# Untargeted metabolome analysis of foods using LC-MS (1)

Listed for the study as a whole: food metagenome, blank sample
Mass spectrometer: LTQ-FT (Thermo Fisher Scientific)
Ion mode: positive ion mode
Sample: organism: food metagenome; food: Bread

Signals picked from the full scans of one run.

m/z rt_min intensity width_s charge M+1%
1443.971 50.92 7.2e4 10 - -
1195.565 50.95 1.1e5 10 - -
1237.972 50.95 9.0e4 22 - -
1237.868 50.99 1.2e5 22 - -
352.332 50.99 9.8e4 8 - -
1381.012 50.99 7.8e4 10 - -
789.173 50.99 7.8e4 12 - -
1289.789 50.99 6.9e4 20 - -
934.512 50.99 6.6e4 16 - -
1444.716 50.99 6.1e4 12 - -
1334.088 50.99 5.8e4 38 - -
690.532 51.02 1.1e5 45 - -
1195.493 51.02 1.1e5 22 - -
1333.513 51.02 9.7e4 30 - -
1444.311 51.02 9.6e4 31 - -
1387.418 51.02 9.1e4 26 - -
518.088 51.02 3.2e4 32 - -
1386.369 51.05 1.1e5 14 - -
933.510 51.05 9.8e4 16 3 129
1195.393 51.05 9.1e4 32 - -
1348.913 51.05 4.6e4 18 - -
1283.713 51.08 8.3e4 16 - -
1284.176 51.08 4.6e4 20 - -
1386.578 51.12 1.1e5 18 - -
1444.191 51.12 8.6e4 24 - -
1238.265 51.12 8.5e4 26 - -
1118.401 51.12 5.1e4 28 - -
690.518 51.15 1.0e5 14 - -
995.544 51.15 9.7e4 14 3 135
613.797 51.15 9.3e4 6 - -
1195.636 51.15 8.6e4 26 - -
1386.697 51.15 8.5e4 14 - -
1444.586 51.15 7.0e4 8 - -
1155.780 51.15 5.4e4 30 - -
1443.964 51.15 5.1e4 10 - -
1283.755 51.19 8.6e4 28 - -
1333.122 51.19 6.9e4 18 - -
1155.582 51.19 6.9e4 16 - -
1333.347 51.19 6.9e4 18 - -
1333.965 51.19 5.9e4 18 - -
1343.868 51.19 5.3e4 36 - -
1283.829 51.22 6.9e4 31 - -
1238.184 51.22 5.3e4 20 - -
1333.207 51.29 1.1e5 26 - -
1386.455 51.32 8.1e4 24 - -
1444.061 51.36 9.5e4 8 - -
1386.291 51.36 7.4e4 16 - -
1386.735 51.36 4.9e4 18 - -
1242.583 51.36 4.8e4 16 - -
560.755 51.36 2.7e4 27 - -
1195.326 51.39 7.7e4 22 - -
1444.470 51.39 7.5e4 22 - -
1444.270 51.39 6.6e4 18 - -
690.510 51.42 9.0e4 10 - -
613.790 51.42 8.7e4 14 - -
789.150 51.42 6.6e4 10 - -
552.415 51.42 6.4e4 28 - -
394.584 51.42 4.4e4 14 - -
424.935 51.42 4.4e4 10 - -
460.346 51.42 3.6e4 14 - -
1333.140 51.46 7.9e4 12 - -
1330.461 51.46 6.5e4 16 - -
1479.401 51.46 6.3e4 12 - -
1444.522 51.46 5.4e4 16 - -
394.588 51.49 4.8e4 14 - -
1331.202 51.49 4.5e4 18 - -
1348.917 51.49 3.4e4 12 - -
1350.684 51.53 7.4e4 22 - -
1479.230 51.53 7.2e4 12 - -
1333.009 51.53 6.2e4 30 - -
1451.392 51.59 7.7e4 12 - -
1412.429 51.59 6.1e4 12 - -
1238.298 51.59 5.1e4 12 - -
1337.122 51.59 3.9e4 14 - -
1330.410 51.63 9.2e4 16 - -
1277.321 51.63 6.0e4 12 - -
1381.015 51.63 4.9e4 35 - -
394.597 51.63 4.1e4 35 - -
920.702 51.63 3.2e4 27 - -
1104.828 51.63 2.9e4 35 - -
1444.367 51.66 5.9e4 24 - -
1348.908 51.66 4.2e4 29 - -
1228.194 51.66 3.9e4 19 - -
1388.177 51.70 1.1e5 18 - -
1388.301 51.70 7.5e4 18 - -
690.545 51.73 7.6e4 41 - -
1353.991 51.80 8.1e4 10 - -
1388.440 51.80 6.9e4 21 - -
1330.200 51.80 5.5e4 21 - -
801.456 51.80 2.5e4 10 2 107
1228.848 51.83 3.4e4 21 - -
1451.614 51.83 3.1e4 10 - -
613.813 51.87 7.1e4 27 - -
1330.616 51.87 5.4e4 19 - -
789.172 51.94 4.9e4 19 - -
1228.080 51.97 5.8e4 23 - -
1398.701 51.97 4.9e4 17 - -
1417.205 51.97 3.8e4 10 - -
1398.953 51.97 2.6e4 21 - -
1330.711 52.01 5.2e4 14 - -
399.322 52.01 3.8e4 13 - -
1188.751 52.01 2.9e4 19 - -
1333.325 52.04 6.1e4 17 - -
1441.762 52.04 2.7e4 17 - -
1228.152 52.07 7.6e4 25 - -
1441.258 52.07 5.2e4 13 - -
1333.198 52.07 5.0e4 19 - -
1441.002 52.07 4.0e4 25 2 99
1417.704 52.15 3.5e4 25 - -
1330.542 52.18 7.3e4 10 - -
1330.298 52.18 4.0e4 18 - -
1140.539 52.18 2.6e4 16 - -
424.963 52.21 3.1e4 10 - -
1333.215 52.25 4.0e4 14 - -
1451.641 52.25 2.9e4 20 - -
1451.240 52.35 4.6e4 19 - -
1387.335 52.35 2.6e4 20 - -
1451.317 52.38 4.8e4 16 - -
539.333 52.38 4.0e4 33 - -
1479.173 52.38 3.8e4 8 - -
1330.378 52.42 5.6e4 19 - -
1340.425 52.42 3.3e4 17 - -
1340.175 52.45 3.7e4 13 - -
1228.042 52.52 2.7e4 31 - -
690.519 52.62 3.9e4 12 - -
986.548 52.66 2.4e4 13 - -
1388.219 52.69 3.4e4 40 - -
1444.389 52.80 2.6e4 21 - -
1348.916 52.80 2.5e4 28 - -
1352.180 52.90 2.8e4 14 - -
1350.632 52.90 2.3e4 18 - -
1351.678 52.94 3.9e4 13 - -
1351.928 52.94 2.6e4 18 - -
1330.628 52.94 2.5e4 27 - -
1451.405 52.94 2.2e4 10 - -
1099.098 52.98 3.2e4 18 2 81
397.306 53.27 4.9e4 17 - -
703.402 53.41 4.2e4 19 1 31
399.322 53.45 3.9e4 14 - -
417.332 53.45 3.3e4 14 - -
413.301 53.48 3.8e4 17 - -
932.196 53.51 6.5e4 16 3 170
690.547 53.86 2.2e4 36 - -
557.343 54.04 8.4e4 37 1 29
1034.578 54.18 2.4e4 20 2 100
401.337 54.28 4.3e4 17 1 24
378.283 54.37 5.8e4 18 1 12
397.306 54.40 3.4e4 16 - -
381.311 54.47 3.8e4 17 - -
690.515 54.58 2.3e4 14 - -
1105.547 54.65 3.8e4 18 3 186
162.091 54.65 3.6e4 32 - -
162.091 54.69 4.3e4 26 - -
1027.184 54.69 3.7e4 18 3 156
979.524 54.73 2.4e4 13 - -
890.813 54.77 3.3e4 19 3 124
828.778 54.80 3.0e4 17 3 148
690.531 54.83 2.5e4 23 - -
613.808 54.83 2.4e4 23 - -
395.290 55.01 3.5e4 15 1 17
545.380 55.19 2.8e4 23 1 40
395.281 55.73 3.0e4 19 - -
395.298 55.73 2.2e4 17 - -
1125.610 55.76 3.8e4 18 - -
789.575 55.76 2.6e4 14 1 48
1126.613 55.83 6.8e4 22 - -
1125.861 55.86 9.5e4 20 2 102
397.306 56.62 2.4e4 43 - -
393.275 56.65 2.6e4 29 1 23
381.300 56.72 2.7e4 30 - -
379.280 56.78 5.0e4 7 - -
380.293 56.87 3.6e4 26 1 36
757.555 56.87 2.4e4 15 1 55
1124.107 56.87 2.3e4 29 - -
613.818 56.90 2.9e4 22 - -
1120.602 56.90 2.2e4 33 - -
361.285 56.93 5.7e4 20 1 35
379.280 56.96 7.7e4 13 1 30
713.396 56.96 5.2e4 15 1 39
1091.685 56.96 3.4e4 13 1 55
562.951 56.96 3.2e4 31 - -
750.202 56.96 2.8e4 29 - -
959.669 56.96 2.6e4 35 - -
748.639 56.96 2.4e4 27 - -
690.531 56.99 3.1e4 24 - -
613.805 56.99 2.9e4 6 - -
379.286 57.02 5.6e4 24 - -
690.562 57.05 2.3e4 13 - -
783.574 57.11 3.3e4 17 1 38
365.316 57.11 2.4e4 13 - -
973.726 57.34 2.4e4 92 - -
610.303 57.40 3.7e4 18 1 40
973.526 57.40 2.4e4 78 - -
543.364 57.44 2.7e4 46 1 34
359.327 57.47 3.0e4 17 1 22
783.573 57.68 7.0e4 16 1 43
369.263 57.78 7.8e4 16 1 18
427.266 57.78 7.6e4 18 1 21
831.545 57.78 5.3e4 12 1 38
436.327 57.78 2.7e4 18 1 24
